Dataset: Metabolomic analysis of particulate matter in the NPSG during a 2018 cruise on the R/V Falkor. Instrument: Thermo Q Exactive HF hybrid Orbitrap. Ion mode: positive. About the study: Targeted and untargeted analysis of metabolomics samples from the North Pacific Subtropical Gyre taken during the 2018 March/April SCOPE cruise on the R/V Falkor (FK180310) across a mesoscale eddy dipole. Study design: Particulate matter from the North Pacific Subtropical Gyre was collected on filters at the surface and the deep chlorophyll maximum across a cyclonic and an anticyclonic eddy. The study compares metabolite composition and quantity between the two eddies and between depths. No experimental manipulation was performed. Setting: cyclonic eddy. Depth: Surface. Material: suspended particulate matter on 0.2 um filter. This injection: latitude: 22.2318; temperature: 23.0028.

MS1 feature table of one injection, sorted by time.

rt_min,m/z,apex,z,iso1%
13.13,283.283,6.9e4,-,-
13.13,374.932,5.7e4,-,-
13.13,512.879,5.7e4,-,-
13.13,219.978,5.1e4,-,-
13.15,161.970,1.8e5,-,-
13.15,220.024,9.7e4,-,-
13.15,767.491,9.6e4,-,-
13.15,235.950,8.6e4,-,-
13.15,874.444,5.5e4,-,-
13.15,231.994,5.2e4,-,-
13.15,553.870,5.0e4,-,-
13.16,700.861,1.4e5,-,-
13.16,712.953,1.2e5,-,-
13.16,123.092,9.3e4,-,-
13.16,710.993,7.5e4,-,-
13.16,409.931,7.3e4,-,-
13.16,354.925,5.8e4,-,-
13.16,881.987,5.3e4,2,146
13.16,610.863,4.6e4,-,-
13.16,381.971,3.9e4,-,-
13.18,310.952,1.8e5,-,-
13.18,510.846,1.6e5,-,-
13.18,597.959,1.4e5,-,-
13.18,409.969,8.9e4,-,-
13.18,823.490,5.8e4,-,-
13.18,536.505,4.8e4,-,-
13.18,87.045,3.9e4,-,-
13.19,826.885,2.0e5,-,-
13.19,278.012,8.0e4,-,-
13.19,683.830,6.9e4,-,-
13.19,263.994,5.2e4,-,-
13.19,147.117,5.2e4,-,-
13.21,468.922,2.7e5,-,-
13.21,249.020,2.4e5,-,-
13.21,650.501,2.1e5,-,-
13.21,111.039,2.1e5,-,-
13.21,495.869,1.9e5,-,-
13.21,370.939,1.9e5,-,-
13.21,134.027,1.8e5,-,-
13.21,678.887,1.0e5,-,-
13.21,513.893,7.7e4,-,-
13.21,280.958,6.0e4,-,-
13.21,463.925,5.4e4,-,-
13.21,226.107,5.1e4,-,-
13.21,701.859,5.0e4,-,-
13.22,232.991,2.5e5,-,-
13.22,135.032,1.8e5,-,-
13.22,422.898,1.8e5,-,-
13.22,222.008,1.7e5,-,-
13.22,450.895,1.2e5,-,-
13.22,813.905,1.1e5,-,-
13.22,462.979,8.8e4,-,-
13.22,585.874,7.2e4,-,-
13.22,875.443,7.2e4,-,-
13.22,626.889,6.9e4,-,-
13.22,568.836,6.4e4,-,-
13.22,817.849,5.6e4,-,-
13.22,235.938,5.0e4,-,-
13.22,278.968,4.8e4,-,-
13.24,98.072,2.5e5,-,-
13.24,127.087,2.2e5,-,-
13.24,129.102,2.2e5,-,-
13.24,125.071,2.2e5,-,-
13.24,103.051,2.0e5,-,-
13.24,99.056,1.9e5,-,-
13.24,89.071,1.8e5,-,-
13.24,84.056,1.6e5,-,-
13.24,69.045,1.5e5,-,-
13.24,126.066,1.5e5,-,-
13.24,421.902,1.5e5,-,-
13.24,73.532,1.3e5,-,-
13.24,70.066,1.0e5,-,-
13.24,702.857,8.4e4,-,-
13.24,817.947,8.3e4,-,-
13.24,166.098,7.1e4,-,-
13.24,95.049,5.3e4,-,-
13.24,163.075,4.5e4,-,-
13.25,134.025,1.6e5,-,-
13.25,264.031,6.5e4,-,-
13.25,140.107,5.2e4,-,-
13.27,131.118,5.7e4,-,-
13.28,122.547,1.9e5,-,-
13.28,374.932,5.8e4,-,-
13.28,597.897,5.2e4,-,-
13.28,295.190,4.8e4,-,-
13.28,225.148,4.0e4,-,-
13.30,241.003,1.4e5,-,-
13.30,179.143,5.8e4,-,-
13.30,146.081,5.4e4,-,-
13.33,179.107,2.2e5,-,-
13.33,585.863,7.4e4,-,-
13.33,239.018,6.5e4,-,-
13.33,91.030,4.7e4,-,-
13.34,261.005,1.4e5,-,-
13.34,196.097,6.1e4,-,-
13.34,196.133,5.8e4,-,-
13.36,209.117,1.2e5,-,-
13.36,311.185,6.8e4,-,-
13.36,191.107,5.2e4,-,-
13.36,165.127,5.1e4,-,-
13.36,297.170,4.7e4,-,-
13.38,251.916,5.5e4,-,-
13.38,152.082,4.8e4,-,-
13.38,151.148,4.7e4,-,-
13.39,253.180,5.7e4,-,-
13.39,140.107,5.6e4,-,-
13.39,249.185,5.5e4,-,-
13.39,209.154,5.3e4,-,-
13.39,219.978,5.3e4,-,-
13.39,626.889,5.2e4,-,-
13.39,272.149,4.6e4,-,-
13.39,167.143,4.4e4,-,-
13.41,137.060,4.7e4,-,-
13.42,98.069,4.3e4,-,-
13.44,145.986,1.7e5,-,-
13.44,228.131,6.7e4,-,-
13.44,205.001,6.1e4,-,-
13.44,225.148,5.0e4,-,-
13.45,251.985,1.2e5,-,-
13.45,177.054,5.8e4,-,-
13.45,350.217,5.6e4,-,-
13.45,364.196,5.6e4,-,-
13.45,398.910,5.2e4,-,-
13.47,436.879,7.5e4,-,-
13.47,214.144,5.3e4,-,-
13.47,256.263,4.5e4,-,-
13.47,226.107,4.3e4,-,-
13.50,251.164,4.4e4,-,-
13.51,140.082,1.2e5,-,-
13.51,109.076,1.1e5,-,-
13.51,113.071,8.9e4,-,-
13.51,247.025,6.5e4,-,-
13.51,165.114,5.8e4,-,-
13.51,153.127,5.7e4,-,-
13.51,182.045,5.3e4,-,-
13.51,156.984,4.9e4,-,-
13.51,152.082,4.4e4,-,-
13.51,130.050,4.0e4,-,-
13.53,196.097,5.8e4,-,-
13.53,279.159,4.1e4,-,-
13.54,396.914,2.1e5,-,-
13.54,137.060,5.2e4,-,-
13.54,87.056,5.0e4,-,-
13.54,327.180,4.1e4,-,-
13.56,290.269,4.7e4,-,-
13.57,96.045,7.7e4,-,-
13.61,221.117,4.4e4,-,-
13.62,102.128,1.2e5,-,-
13.62,386.931,8.8e4,-,-
13.62,220.970,6.2e4,-,-
13.62,266.007,5.9e4,-,-
13.62,310.310,4.0e4,-,-
13.64,94.546,2.3e5,-,-
13.64,98.060,7.1e4,-,-
13.64,178.123,6.3e4,-,-
13.64,222.149,5.7e4,-,-
13.64,400.912,5.5e4,-,-
13.64,420.259,4.9e4,-,-
13.64,191.107,4.8e4,-,-
13.64,295.190,4.5e4,-,-
13.67,199.133,6.2e4,-,-
13.67,228.131,5.7e4,-,-
13.67,85.077,4.7e4,-,-
13.70,339.345,1.9e5,-,-
13.70,322.946,1.3e5,-,-
13.70,84.045,4.8e4,-,-
13.70,231.116,4.7e4,-,-
13.70,285.133,4.2e4,-,-
13.70,101.108,3.9e4,-,-
13.71,135.081,1.1e5,-,-
13.71,110.060,1.0e5,-,-
13.71,297.170,6.3e4,-,-
13.71,304.978,5.6e4,-,-
13.71,313.164,5.0e4,-,-
13.71,352.197,5.0e4,-,-
13.71,364.962,3.9e4,-,-
13.71,273.170,3.9e4,-,-
13.74,251.128,7.4e4,-,-
13.74,306.155,6.0e4,-,-
13.74,148.060,5.8e4,-,-
13.74,315.180,5.2e4,-,-
13.74,219.978,4.4e4,-,-
13.76,384.934,1.9e5,1,34
13.76,363.960,1.3e5,-,-
13.76,195.102,1.2e5,-,-
13.76,255.123,1.0e5,-,-
13.76,253.143,1.0e5,-,-
13.76,151.075,8.8e4,-,-
13.76,211.097,8.1e4,-,-
13.76,242.139,6.6e4,-,-
13.76,229.107,6.5e4,-,-
13.76,281.920,5.9e4,-,-
13.76,97.040,5.8e4,-,-
13.76,374.217,5.5e4,-,-
13.76,192.102,5.3e4,-,-
13.76,223.023,5.3e4,-,-
13.76,187.144,5.3e4,-,-
13.76,223.097,4.5e4,-,-
13.76,207.073,4.1e4,-,-
13.78,299.981,1.7e5,-,-
13.78,213.112,1.2e5,-,-
13.78,239.128,1.2e5,-,-
13.78,180.102,1.0e5,-,-
13.78,183.034,6.1e4,-,-
13.78,85.065,5.4e4,-,-
13.78,406.244,5.1e4,-,-
13.78,142.939,5.1e4,-,-
13.78,149.133,5.0e4,-,-
13.78,272.186,4.3e4,-,-
13.79,94.546,2.3e5,-,-
13.79,213.099,1.0e5,-,-
13.79,95.050,9.1e4,-,-
13.79,131.070,8.3e4,-,-
13.79,91.030,6.1e4,-,-
13.79,313.143,6.0e4,-,-
13.79,207.102,5.6e4,-,-
13.79,130.050,5.3e4,-,-
13.81,183.138,5.6e4,-,-
13.81,179.143,5.1e4,-,-
13.81,261.134,4.7e4,-,-
13.81,390.212,4.0e4,-,-
13.81,103.087,3.8e4,-,-
13.82,269.175,7.0e4,-,-
13.82,327.180,5.0e4,-,-
13.82,272.149,4.6e4,-,-
13.82,346.186,4.2e4,-,-
13.84,194.085,1.1e5,-,-
13.84,167.071,9.6e4,-,-
13.84,286.001,9.1e4,-,-
13.84,379.938,8.3e4,-,-
13.84,135.117,7.5e4,-,-
13.84,260.988,5.2e4,-,-
13.84,227.212,4.6e4,-,-
13.84,173.117,4.6e4,-,-
13.85,112.076,2.4e5,-,-
13.85,285.170,9.3e4,-,-
13.85,285.005,7.5e4,-,-
13.85,209.154,6.1e4,-,-
13.85,128.071,5.8e4,-,-
13.85,147.117,5.5e4,-,-
13.85,202.108,4.4e4,-,-
13.87,228.196,1.5e5,-,-
13.87,299.149,6.4e4,-,-
13.87,87.056,4.9e4,-,-
13.87,119.069,4.2e4,-,-
13.88,87.045,4.2e4,-,-
13.90,163.075,6.5e4,-,-
13.90,226.144,4.7e4,-,-
13.90,106.066,4.6e4,-,-
13.90,295.191,4.6e4,-,-
13.90,279.159,4.3e4,-,-
13.90,243.207,4.2e4,-,-
13.91,197.117,1.7e5,-,-
13.91,213.149,1.1e5,-,-
13.91,129.091,7.7e4,-,-
13.91,225.207,7.6e4,-,-
13.91,161.096,7.1e4,-,-
13.91,225.148,6.8e4,-,-
13.91,302.160,6.8e4,-,-
13.91,244.191,6.4e4,-,-
13.91,360.201,5.9e4,-,-
13.91,177.091,5.9e4,-,-
13.91,352.197,5.8e4,-,-
13.91,172.097,5.6e4,-,-
13.91,165.127,5.5e4,-,-
13.91,214.144,5.3e4,-,-
13.91,112.051,5.2e4,-,-
13.91,226.107,4.9e4,-,-
13.91,184.097,3.9e4,-,-
13.93,276.196,2.3e5,1,20
13.93,149.023,2.1e5,-,-
13.93,139.112,1.8e5,-,-
13.93,199.097,1.7e5,-,-
13.93,141.006,1.5e5,-,-
13.93,348.967,1.5e5,1,29
13.93,201.112,1.1e5,-,-
13.93,258.955,1.1e5,-,-
13.93,364.233,9.4e4,-,-
13.93,341.196,7.1e4,-,-
13.93,163.112,7.0e4,-,-
13.93,346.222,6.6e4,-,-
13.93,245.138,6.5e4,-,-
13.93,320.170,6.5e4,-,-
13.93,184.105,5.6e4,-,-
13.93,273.133,5.6e4,-,-
13.93,334.222,5.4e4,-,-
13.93,420.259,5.2e4,-,-
13.93,285.030,5.2e4,-,-
13.93,292.139,5.2e4,-,-
13.93,332.170,5.1e4,-,-
13.93,350.181,5.0e4,-,-
13.93,173.081,5.0e4,-,-
13.93,256.264,4.9e4,-,-
13.93,175.112,4.9e4,-,-
13.93,418.244,4.4e4,-,-
13.93,161.133,4.4e4,-,-
13.93,127.112,4.4e4,-,-
13.94,284.004,2.5e5,-,-
13.94,473.958,1.1e5,-,-
13.94,143.004,7.2e4,-,-
13.94,159.017,6.1e4,-,-
13.94,325.201,5.7e4,-,-
13.94,192.138,4.5e4,-,-
13.96,184.030,2.4e5,-,-
13.96,243.123,1.4e5,-,-
13.96,146.081,8.9e4,-,-
13.96,316.175,5.9e4,-,-
13.96,408.223,5.7e4,-,-
13.96,327.993,5.1e4,-,-
13.96,360.238,4.8e4,-,-
13.96,315.180,4.8e4,-,-
13.96,259.118,4.6e4,-,-
13.96,83.050,4.5e4,-,-
13.97,391.284,6.2e4,-,-
13.97,98.069,6.0e4,-,-
13.97,195.088,4.3e4,-,-
14.00,253.180,4.8e4,-,-
14.00,138.055,4.4e4,-,-
14.02,171.102,2.3e5,-,-
14.02,242.977,1.2e5,-,-
14.02,264.144,7.8e4,-,-
14.02,156.983,5.6e4,-,-
14.02,202.108,4.7e4,-,-
14.02,88.040,3.6e4,-,-
14.03,218.139,8.3e4,-,-
14.03,197.154,7.7e4,-,-
14.03,226.180,7.5e4,-,-
14.03,287.149,4.7e4,-,-
14.03,286.165,4.6e4,-,-
14.03,184.097,3.8e4,-,-
14.03,102.067,3.7e4,-,-
14.05,250.128,7.1e4,-,-
14.05,354.940,4.2e4,-,-
14.05,231.116,3.9e4,-,-
14.05,221.153,3.8e4,-,-
14.06,249.185,4.4e4,-,-
14.06,390.248,4.2e4,-,-
14.06,349.969,4.1e4,-,-
14.09,337.204,4.7e4,-,-
14.09,139.087,3.8e4,-,-
14.11,165.114,4.7e4,-,-
14.13,338.217,4.5e4,-,-
14.13,290.269,4.4e4,-,-
14.13,376.197,4.3e4,-,-
14.13,192.138,4.0e4,-,-
14.13,87.045,3.7e4,-,-
14.14,304.212,4.9e4,-,-
14.14,96.089,3.8e4,-,-
14.14,225.123,3.7e4,-,-
14.16,256.264,4.2e4,-,-
14.16,278.212,4.0e4,-,-
14.16,207.073,3.7e4,-,-
14.16,107.050,3.7e4,-,-
14.19,195.025,1.0e5,-,-
14.19,220.118,4.5e4,-,-
14.20,189.160,8.4e4,-,-
14.22,442.883,4.4e4,-,-
14.23,207.102,4.0e4,-,-
14.23,349.969,3.7e4,-,-
14.23,184.075,3.6e4,-,-
14.25,143.070,5.1e4,-,-
14.25,140.015,3.7e4,-,-
14.26,91.030,4.4e4,-,-
14.26,140.067,3.8e4,-,-
14.26,122.105,3.6e4,-,-
14.28,174.113,7.7e4,-,-
14.28,112.084,6.0e4,-,-
14.28,285.030,4.5e4,-,-
14.28,468.904,4.0e4,-,-
14.29,166.071,1.6e5,-,-
14.29,141.014,4.4e4,-,-
14.29,275.149,3.7e4,-,-
14.34,153.102,3.8e4,-,-
14.36,354.940,3.9e4,-,-
14.36,279.159,3.7e4,-,-
14.36,139.087,3.6e4,-,-
14.37,119.069,3.6e4,-,-
14.39,179.054,8.3e4,-,-
14.39,327.993,4.5e4,-,-
14.39,337.205,3.9e4,-,-
14.39,410.238,3.6e4,-,-
14.40,90.055,3.6e4,-,-
14.42,223.945,3.9e4,-,-
14.42,328.978,3.6e4,-,-
14.43,336.202,2.2e5,-,-
14.43,94.546,2.0e5,-,-
14.43,223.097,4.2e4,-,-
14.45,185.154,5.2e4,-,-
14.45,382.244,5.0e4,-,-
14.45,275.149,4.2e4,-,-
14.45,330.191,3.9e4,-,-
14.45,295.191,3.9e4,-,-
14.47,231.116,4.0e4,-,-
14.47,184.075,3.8e4,-,-
14.47,266.006,3.7e4,-,-
14.48,290.196,6.6e4,-,-
14.48,149.060,5.0e4,-,-
14.48,418.243,4.7e4,-,-
14.48,304.212,4.0e4,-,-
14.48,285.133,3.5e4,-,-
